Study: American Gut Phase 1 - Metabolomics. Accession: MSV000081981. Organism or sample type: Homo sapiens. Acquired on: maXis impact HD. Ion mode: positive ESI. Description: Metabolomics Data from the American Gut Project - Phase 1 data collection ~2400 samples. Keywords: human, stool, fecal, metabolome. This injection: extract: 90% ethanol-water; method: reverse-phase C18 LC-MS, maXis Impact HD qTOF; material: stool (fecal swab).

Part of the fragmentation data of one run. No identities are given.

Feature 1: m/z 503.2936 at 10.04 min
503.2875; 100 | 501.5574; 12 | 457.2939; 11 | 87.0461; 9 | 403.2917; 8 | 273.1670; 8 | 357.7228; 8 | 332.8187; 7 | 500.9097; 7 | 336.0108; 7 | 399.2314; 7 | 168.0701; 6 | 191.1067; 6 | 257.0626; 6 | 223.1468; 5 | 277.0711; 5 | 343.2260; 5 | 305.2454; 5

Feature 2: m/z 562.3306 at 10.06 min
559.3801; 100 | 560.3858; 43 | 562.3267; 40 | 559.5182; 33 | 560.5230; 23 | 310.3042; 15 | 282.2822; 14 | 516.3210; 14 | 515.3182; 11 | 559.7888; 10 | 158.9733; 8 | 267.1352; 8 | 327.3238; 8 | 478.9907; 8 | 559.2073; 8 | 457.2764; 7 | 473.2625; 7 | 559.3293; 7

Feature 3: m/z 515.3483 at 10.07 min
515.3516; 100 | 512.5084; 6 | 293.2231; 6 | 227.1720; 5 | 89.0592; 5 | 170.9974; 4 | 412.2698; 4 | 85.1027; 4 | 127.0332; 4 | 312.8323; 4 | 513.2770; 4 | 148.9382; 4 | 451.1775; 4 | 265.1635; 3 | 513.5388; 3 | 513.3780; 3 | 513.5051; 3 | 383.8196; 3

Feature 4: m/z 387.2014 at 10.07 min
387.2003; 100 | 385.2551; 30 | 80.9490; 5 | 341.2001; 5 | 342.1911; 3 | 170.9971; 3 | 218.9288; 3 | 315.0349; 3 | 286.1355; 3

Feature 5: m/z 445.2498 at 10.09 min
443.3277; 100 | 399.2338; 27 | 443.2747; 21 | 385.3112; 21 | 400.2447; 16 | 107.0850; 15 | 377.1136; 14 | 427.0156; 13 | 243.1733; 12 | 347.1723; 10 | 443.2145; 10 | 443.0023; 9 | 403.2742; 9

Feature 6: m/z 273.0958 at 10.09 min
205.0407; 100

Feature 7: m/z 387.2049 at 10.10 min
385.2551; 100 | 385.3028; 42 | 341.1900; 24 | 283.1488; 23 | 251.0897; 22 | 90.9745; 13 | 223.0665; 13 | 384.2631; 12 | 371.2237; 12 | 107.0864; 11 | 216.9157; 11 | 217.0785; 11 | 302.9048; 10 | 320.1060; 10 | 80.9403; 9 | 256.2712; 9 | 343.1140; 9 | 385.1884; 9

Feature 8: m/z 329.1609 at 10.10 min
329.1591; 100 | 90.9762; 24 | 270.2838; 13 | 327.3772; 10 | 167.0719; 10 | 160.9700; 9 | 307.9670; 7 | 327.2702; 7 | 235.8937; 7 | 283.1471; 6 | 87.0448; 6 | 268.9713; 6 | 191.8994; 5

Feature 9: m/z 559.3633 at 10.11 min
87.0455; 100 | 513.3428; 56 | 457.2775; 54 | 556.4014; 42 | 261.1675; 35 | 557.3751; 31 | 89.0568; 29 | 93.0694; 28 | 287.0228; 27 | 516.3260; 27 | 496.8923; 26 | 516.0869; 26 | 179.0980; 24 | 203.1350; 24 | 206.1399; 23 | 515.2691; 22 | 515.3428; 22 | 543.1788; 22

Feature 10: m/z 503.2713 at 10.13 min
501.3856; 100 | 457.2708; 79 | 169.0879; 67 | 459.3504; 58 | 173.1145; 49 | 408.1619; 49 | 456.8861; 46 | 443.3213; 40 | 449.0218; 37 | 368.9498; 35 | 441.2870; 35 | 153.0940; 33 | 318.1262; 33 | 457.3055; 33 | 432.3673; 32 | 457.2342; 32 | 501.3428; 32 | 433.0150; 30

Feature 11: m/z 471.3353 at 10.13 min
471.3312; 100 | 453.7430; 6 | 173.1306; 6 | 468.1800; 5 | 344.9854; 5 | 469.3310; 4 | 306.9338; 4 | 433.2041; 4 | 468.4285; 4 | 303.1123; 3

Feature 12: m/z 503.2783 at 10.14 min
503.2825; 100 | 457.2765; 14 | 501.3705; 10 | 90.9765; 9 | 501.3369; 9 | 184.8861; 8 | 194.0470; 7 | 236.0646; 6 | 399.2334; 6 | 357.1888; 6 | 398.9983; 5 | 456.8219; 5 | 287.1683; 5 | 341.1957; 5 | 91.9816; 4 | 192.1478; 4 | 400.2446; 4 | 107.0853; 4

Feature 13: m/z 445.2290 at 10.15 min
443.3341; 100 | 443.2975; 70 | 399.2301; 63 | 383.9361; 43 | 400.6971; 36 | 107.9668; 34 | 341.1874; 27 | 295.1898; 25 | 443.2617; 23 | 229.0747; 22 | 275.1208; 21 | 242.8532; 20 | 194.0138; 19 | 318.2411; 15

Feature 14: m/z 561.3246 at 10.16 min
561.3273; 100 | 559.3843; 78 | 559.5150; 33 | 282.2788; 10 | 310.3103; 8 | 184.0502; 5 | 516.3385; 5 | 502.3022; 5 | 226.9508; 5 | 516.3133; 5 | 235.0555; 4 | 438.2003; 4 | 540.9724; 4 | 559.3289; 4 | 154.9916; 4 | 82.9439; 4 | 185.1623; 4 | 491.8636; 4

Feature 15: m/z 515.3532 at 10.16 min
515.3573; 100 | 474.9859; 9 | 469.3078; 5 | 499.3175; 5 | 288.0447; 5 | 512.7941; 5 | 513.3603; 4 | 281.0545; 4 | 226.9338; 4 | 471.3322; 4 | 513.5250; 4 | 427.2697; 4 | 203.0352; 3 | 445.1614; 3 | 190.9691; 3 | 445.2739; 3

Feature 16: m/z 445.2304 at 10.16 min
443.3029; 100 | 399.2450; 66 | 443.3445; 60 | 237.2286; 40 | 201.0999; 38 | 341.2015; 32 | 161.0766; 29 | 442.2880; 29 | 443.4331; 27 | 173.1344; 25 | 380.9978; 23 | 387.1756; 22 | 225.0599; 19 | 442.2397; 19 | 269.2471; 18 | 326.3011; 18 | 89.0580; 17 | 377.1900; 16

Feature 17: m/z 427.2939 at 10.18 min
111.0393; 100 | 90.9728; 95 | 274.1295; 78 | 425.3446; 65 | 289.0707; 62 | 329.8613; 59 | 386.9871; 59 | 425.2537; 51 | 162.9930; 49 | 211.0593; 49

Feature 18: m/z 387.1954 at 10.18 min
387.1987; 100 | 385.2510; 19 | 341.1966; 11 | 385.2904; 11 | 385.3371; 7 | 318.9912; 5 | 385.1618; 4 | 238.2283; 4 | 304.3019; 3 | 77.0023; 3 | 126.1055; 3 | 381.0606; 3 | 363.8048; 3 | 283.1653; 2 | 342.1938; 2 | 161.0943; 2 | 189.0859; 2

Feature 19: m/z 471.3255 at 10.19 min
471.3313; 100 | 203.1257; 7 | 469.3698; 6 | 268.9666; 5 | 81.0703; 5 | 467.9247; 4 | 348.2666; 4 | 469.1430; 4 | 468.5369; 4 | 469.3242; 4 | 408.1933; 4 | 379.2840; 3 | 433.0117; 3 | 284.0641; 3 | 428.9955; 3 | 468.2736; 3

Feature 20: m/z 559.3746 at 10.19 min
559.3815; 100 | 515.3181; 12 | 557.3911; 8 | 478.7666; 6 | 390.9755; 5 | 346.9917; 5 | 133.0828; 5 | 516.3348; 5 | 90.9781; 4 | 375.2174; 4 | 93.0718; 4 | 156.9897; 4 | 213.1033; 4 | 556.4559; 4 | 469.3193; 3 | 249.0541; 3 | 387.0378; 3 | 297.2646; 3

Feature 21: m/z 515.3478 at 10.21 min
515.3535; 100 | 256.2581; 7 | 477.8083; 6 | 89.0612; 5 | 244.9415; 5 | 271.0787; 5 | 381.0177; 5 | 426.7831; 5 | 311.2789; 5 | 432.9805; 4 | 90.9774; 4 | 272.1206; 4 | 349.2349; 4 | 513.3596; 4 | 133.0843; 4 | 279.8018; 4 | 469.3113; 4 | 495.7883; 4

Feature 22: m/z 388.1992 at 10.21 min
388.2014; 100 | 342.1968; 56 | 386.2619; 27 | 217.9025; 16 | 133.0850; 15 | 341.2034; 14 | 385.2783; 13 | 283.1592; 11 | 371.2377; 11 | 318.9984; 11 | 300.2153; 10 | 353.1841; 10

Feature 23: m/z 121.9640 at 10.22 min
121.9669; 100 | 104.0478; 7 | 104.0688; 6 | 105.0504; 5

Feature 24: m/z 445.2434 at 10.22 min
445.2406; 100 | 443.2947; 11 | 341.1997; 11 | 399.2297; 8 | 219.0035; 7 | 87.0506; 5 | 443.3586; 5 | 404.9066; 5 | 187.1463; 4 | 236.9913; 4 | 406.9958; 4 | 290.0454; 4 | 416.1961; 4 | 402.0075; 4 | 404.9690; 4 | 285.1298; 3 | 377.0190; 3

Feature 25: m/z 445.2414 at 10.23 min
445.2388; 100 | 443.3392; 16 | 443.2963; 14 | 399.2306; 7 | 232.2736; 4 | 379.1690; 4 | 133.0889; 4 | 222.9544; 4 | 148.9810; 4 | 179.1475; 4 | 443.1516; 4 | 170.9614; 3 | 206.8737; 3 | 158.9677; 3 | 304.9749; 3 | 422.9067; 3 | 442.2104; 3 | 443.2094; 3

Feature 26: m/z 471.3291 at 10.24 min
471.3281; 100 | 298.3472; 6 | 89.0597; 5 | 171.0415; 5 | 283.1514; 5 | 430.9054; 5 | 246.9832; 5 | 334.1636; 5 | 452.3415; 5 | 468.3070; 4 | 195.1026; 4 | 304.9796; 4 | 469.4372; 4 | 451.3610; 3 | 335.1756; 3 | 469.3882; 3

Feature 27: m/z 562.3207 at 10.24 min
559.3851; 100 | 559.5262; 40 | 562.3239; 39 | 560.3944; 26 | 560.5198; 24 | 282.2782; 23 | 515.3284; 12 | 310.3131; 11 | 226.9483; 10 | 457.2719; 7 | 553.6297; 7 | 559.8527; 7 | 178.1154; 6 | 560.3079; 6 | 238.1511; 5 | 560.1071; 5 | 217.7955; 5 | 503.2659; 5

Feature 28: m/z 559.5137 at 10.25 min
559.5204; 100 | 556.3593; 24 | 515.3150; 21 | 238.8520; 19 | 338.9809; 18 | 228.2106; 17 | 511.6985; 16 | 133.0860; 16 | 342.7897; 15 | 517.0127; 15 | 87.0440; 15 | 557.3532; 14 | 226.1183; 14 | 437.1942; 14 | 203.1231; 13 | 518.9656; 13 | 85.1018; 13 | 332.9538; 12

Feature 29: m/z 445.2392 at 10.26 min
445.2404; 100 | 443.2978; 14 | 443.3376; 12 | 399.2347; 12 | 376.2170; 5 | 306.0050; 3 | 277.0485; 3 | 149.0605; 3 | 296.2905; 3 | 376.9297; 3 | 404.9602; 3 | 425.7746; 2 | 377.9726; 2 | 424.4020; 2 | 443.2239; 2 | 436.9345; 2 | 443.0099; 2 | 206.8939; 2

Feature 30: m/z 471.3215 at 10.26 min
471.3262; 100 | 283.1136; 6 | 115.0139; 6 | 469.3660; 5 | 286.8343; 4 | 423.1868; 4 | 202.9879; 4 | 338.3153; 4 | 230.9476; 4 | 80.9503; 4 | 424.3463; 4 | 287.1560; 3 | 142.9398; 3 | 468.3794; 3 | 138.9048; 3 | 290.2785; 3 | 298.8254; 2
